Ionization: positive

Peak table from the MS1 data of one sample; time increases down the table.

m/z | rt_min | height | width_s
956.252 | 5.32 | 5.4e1 | 3
215.185 | 5.32 | 4.1e1 | 3
1009.213 | 5.32 | 3.9e1 | 4
758.206 | 5.32 | 2.7e1 | 3
509.121 | 5.32 | 2.4e1 | 5
507.107 | 5.34 | 5.0e1 | 3
845.215 | 5.34 | 5.4e1 | 4
948.126 | 5.34 | 2.4e1 | 3
211.098 | 5.34 | 2.2e1 | 5
948.446 | 5.35 | 3.9e1 | 2
149.137 | 5.36 | 2.6e1 | 3
948.795 | 5.36 | 2.5e1 | 5
141.962 | 5.37 | 2.9e1 | 6
835.266 | 5.40 | 6.0e1 | 2
128.953 | 5.41 | 4.3e1 | 18
867.260 | 5.41 | 2.9e1 | 4
520.229 | 5.42 | 6.5e1 | 6
775.203 | 5.44 | 6.5e1 | 4
684.187 | 5.44 | 3.0e1 | 2
491.115 | 5.46 | 5.5e1 | 4
451.146 | 5.46 | 2.2e1 | 4
772.239 | 5.46 | 2.2e1 | 3
130.967 | 5.48 | 5.1e1 | 38
392.251 | 5.48 | 3.1e1 | 3
441.200 | 5.48 | 2.0e1 | 4
186.957 | 5.50 | 2.9e1 | 10
740.246 | 5.50 | 2.5e1 | 3
741.210 | 5.51 | 2.4e1 | 5
115.966 | 5.51 | 2.4e1 | 9
773.235 | 5.52 | 5.3e1 | 4
655.167 | 5.52 | 2.3e1 | 4
711.194 | 5.53 | 8.0e1 | 4
771.212 | 5.53 | 7.6e1 | 4
491.121 | 5.53 | 4.8e1 | 3
722.214 | 5.54 | 2.9e1 | 4
447.224 | 5.54 | 2.8e1 | 3
736.209 | 5.54 | 2.7e1 | 4
177.053 | 5.54 | 2.0e1 | 4
823.233 | 5.54 | 1.9e1 | 7
514.142 | 5.55 | 2.4e1 | 4
835.258 | 5.56 | 5.5e1 | 4
515.243 | 5.57 | 3.6e1 | 2
666.221 | 5.57 | 2.9e1 | 3
596.294 | 5.58 | 3.3e1 | 3
433.239 | 5.59 | 7.4e1 | 3
635.284 | 5.59 | 6.2e1 | 4
497.207 | 5.61 | 4.5e1 | 5
741.225 | 5.62 | 4.7e1 | 6
111.984 | 5.62 | 2.3e1 | 10
661.195 | 5.63 | 3.1e1 | 2
681.172 | 5.64 | 1.9e1 | 3
186.954 | 5.65 | 2.9e1 | 10
599.305 | 5.66 | 6.9e1 | 3
112.015 | 5.66 | 2.2e1 | 3
113.964 | 5.67 | 5.3e1 | 25
772.241 | 5.67 | 5.1e1 | 4
743.248 | 5.67 | 4.2e1 | 5
589.151 | 5.69 | 2.6e1 | 3
568.172 | 5.70 | 4.8e1 | 5
739.184 | 5.71 | 7.1e1 | 4
711.191 | 5.72 | 7.5e1 | 4
671.193 | 5.72 | 2.4e1 | 3
742.216 | 5.72 | 2.1e1 | 6
331.085 | 5.72 | 2.0e1 | 7
493.128 | 5.73 | 5.7e1 | 8
769.203 | 5.73 | 4.1e1 | 6
515.244 | 5.73 | 3.4e1 | 3
111.981 | 5.73 | 2.0e1 | 5
186.959 | 5.74 | 2.7e1 | 5
916.452 | 5.75 | 4.2e1 | 4
769.407 | 5.76 | 2.7e1 | 4
461.196 | 5.77 | 7.4e1 | 3
213.146 | 5.78 | 7.1e1 | 2
112.015 | 5.78 | 2.3e1 | 14
1051.433 | 5.78 | 2.2e1 | 3
271.191 | 5.79 | 3.4e1 | 4
635.290 | 5.80 | 4.5e1 | 4
331.080 | 5.80 | 2.0e1 | 7
659.166 | 5.81 | 2.5e1 | 4
186.955 | 5.82 | 3.2e1 | 17
759.209 | 5.84 | 6.8e1 | 4
113.964 | 5.85 | 6.0e1 | 28
141.958 | 5.85 | 4.3e1 | 10
775.216 | 5.89 | 5.3e1 | 3
237.955 | 5.89 | 4.4e1 | 3
186.960 | 5.90 | 2.4e1 | 5
1548.272 | 5.91 | 2.4e1 | 5
341.141 | 5.93 | 3.4e1 | 4
358.140 | 5.95 | 3.2e1 | 3
1724.051 | 5.95 | 1.8e1 | 5
115.962 | 5.96 | 2.1e1 | 7
1469.714 | 5.97 | 5.3e1 | 4
745.192 | 5.97 | 3.0e1 | 4
687.181 | 5.99 | 5.4e1 | 4
141.962 | 5.99 | 3.9e1 | 5
469.114 | 6.03 | 5.3e1 | 4
631.154 | 6.05 | 4.2e1 | 3
128.951 | 6.05 | 5.3e1 | 47
775.203 | 6.07 | 6.7e1 | 4
186.957 | 6.08 | 4.1e1 | 8
776.220 | 6.08 | 3.7e1 | 5
527.151 | 6.08 | 2.2e1 | 5
141.958 | 6.10 | 4.5e1 | 5
353.085 | 6.11 | 3.3e1 | 6
671.201 | 6.11 | 3.0e1 | 4
761.180 | 6.11 | 2.7e1 | 4
629.128 | 6.11 | 5.3e1 | 4
671.184 | 6.11 | 3.4e1 | 4
141.961 | 6.12 | 3.5e1 | 14
817.218 | 6.13 | 2.6e1 | 4
186.956 | 6.16 | 3.5e1 | 5
557.154 | 6.22 | 5.5e1 | 5
447.217 | 6.22 | 2.6e1 | 3
801.224 | 6.22 | 2.6e1 | 6
478.140 | 6.22 | 2.5e1 | 2
823.338 | 6.22 | 2.5e1 | 5
558.174 | 6.22 | 2.0e1 | 4
643.165 | 6.23 | 3.3e1 | 4
824.333 | 6.23 | 2.1e1 | 2
115.075 | 6.25 | 2.6e1 | 3
186.959 | 6.26 | 3.6e1 | 11
111.981 | 6.27 | 2.4e1 | 3
689.207 | 6.29 | 6.1e1 | 3
430.124 | 6.31 | 6.0e1 | 4
161.133 | 6.31 | 2.1e1 | 4
141.959 | 6.32 | 4.0e1 | 12
481.317 | 6.33 | 5.6e1 | 4
613.157 | 6.33 | 5.5e1 | 5
179.142 | 6.33 | 4.2e1 | 4
683.354 | 6.33 | 3.2e1 | 4
612.164 | 6.35 | 2.8e1 | 4
112.015 | 6.36 | 2.7e1 | 39
113.965 | 6.37 | 5.5e1 | 20
442.260 | 6.38 | 3.6e1 | 4
479.149 | 6.38 | 1.9e1 | 3
778.230 | 6.39 | 5.8e1 | 4
810.275 | 6.40 | 5.2e1 | 4
556.155 | 6.40 | 4.3e1 | 5
832.140 | 6.40 | 3.5e1 | 3
605.297 | 6.40 | 2.8e1 | 5
807.191 | 6.40 | 2.4e1 | 4
547.285 | 6.41 | 5.9e1 | 4
1579.441 | 6.41 | 5.2e1 | 4
559.176 | 6.41 | 4.9e1 | 5
177.057 | 6.41 | 2.0e1 | 5
195.139 | 6.44 | 2.2e1 | 2
729.195 | 6.46 | 5.6e1 | 4
269.138 | 6.46 | 3.8e1 | 5
333.242 | 6.46 | 1.9e1 | 3
419.097 | 6.47 | 6.5e1 | 4
113.963 | 6.48 | 6.4e1 | 8
321.175 | 6.48 | 2.2e1 | 3
186.961 | 6.54 | 3.5e1 | 4
110.018 | 6.59 | 1.9e1 | 10
549.299 | 6.61 | 6.1e1 | 5
301.252 | 6.62 | 2.1e1 | 5
315.231 | 6.64 | 3.7e1 | 5
801.297 | 6.65 | 2.6e1 | 4
764.397 | 6.65 | 2.6e1 | 5
112.959 | 6.66 | 1.9e1 | 3
115.964 | 6.68 | 3.0e1 | 8
141.962 | 6.71 | 3.5e1 | 13
171.991 | 6.71 | 1.8e1 | 8
186.956 | 6.71 | 3.3e1 | 7
128.951 | 6.78 | 5.1e1 | 21
111.981 | 6.80 | 2.5e1 | 14
141.963 | 6.91 | 3.4e1 | 3
599.175 | 6.91 | 2.5e1 | 4
128.949 | 6.93 | 4.9e1 | 5
186.957 | 6.94 | 4.5e1 | 24
112.015 | 6.95 | 2.8e1 | 22
156.967 | 6.96 | 1.9e1 | 6
599.300 | 7.00 | 8.1e1 | 4
557.161 | 7.00 | 4.3e1 | 5
616.297 | 7.00 | 2.1e1 | 3
113.965 | 7.03 | 5.5e1 | 7
115.962 | 7.03 | 1.9e1 | 13
714.059 | 7.06 | 6.5e1 | 3
429.994 | 7.06 | 2.8e1 | 5
111.985 | 7.09 | 2.6e1 | 3
549.136 | 7.10 | 4.6e1 | 4
529.163 | 7.10 | 3.8e1 | 5
301.072 | 7.15 | 5.7e1 | 6
374.288 | 7.15 | 5.5e1 | 7
585.409 | 7.15 | 4.9e1 | 5
733.346 | 7.15 | 2.3e1 | 4
362.135 | 7.15 | 1.8e1 | 4
159.118 | 7.15 | 7.1e1 | 5
708.370 | 7.15 | 7.0e1 | 5
367.182 | 7.15 | 6.3e1 | 6
603.417 | 7.15 | 6.2e1 | 4
1091.500 | 7.15 | 5.1e1 | 3
267.066 | 7.15 | 4.7e1 | 6
167.143 | 7.15 | 3.5e1 | 5
424.150 | 7.15 | 2.3e1 | 6
265.220 | 7.15 | 2.1e1 | 4
681.418 | 7.16 | 7.3e1 | 3
235.169 | 7.16 | 6.5e1 | 5
487.343 | 7.16 | 6.2e1 | 4
177.128 | 7.16 | 5.9e1 | 3
